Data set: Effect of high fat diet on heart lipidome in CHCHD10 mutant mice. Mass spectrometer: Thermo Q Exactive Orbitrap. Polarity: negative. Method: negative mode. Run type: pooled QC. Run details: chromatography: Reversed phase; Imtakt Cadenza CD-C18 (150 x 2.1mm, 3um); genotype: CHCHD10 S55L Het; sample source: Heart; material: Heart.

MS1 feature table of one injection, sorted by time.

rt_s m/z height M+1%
933 854.495 2.2e5 -
933 831.546 1.9e5 -
933 865.460 9.2e4 -
933 786.472 9.0e4 -
933 720.467 8.9e4 -
934 1263.717 2.7e5 -
934 1068.668 1.7e5 -
934 953.538 1.4e5 -
934 780.551 1.2e5 54
934 1065.994 1.2e5 -
934 876.464 1.1e5 -
934 944.564 1.3e5 -
934 326.187 8.6e4 -
934 1280.700 8.2e4 -
935 856.497 1.5e5 -
935 829.476 1.2e5 -
935 1165.689 2.1e5 -
935 910.559 1.6e5 -
935 888.559 1.3e5 -
935 1151.632 1.1e5 -
935 848.540 9.2e4 -
935 847.535 8.9e4 -
936 838.560 3.3e5 -
936 1264.715 2.9e5 -
936 839.504 2.6e5 -
936 832.549 2.3e5 -
936 939.527 1.9e5 -
936 969.564 1.3e5 61
936 248.921 1.1e5 -
936 560.476 1.1e5 -
936 919.552 1.0e5 -
936 907.493 8.2e4 -
936 939.993 2.1e5 72
937 933.000 1.2e5 -
938 1315.709 1.3e5 -
938 833.554 1.2e5 -
938 813.527 6.0e5 32
938 748.490 1.9e5 53
938 1265.718 1.4e5 58
938 880.511 1.0e5 -
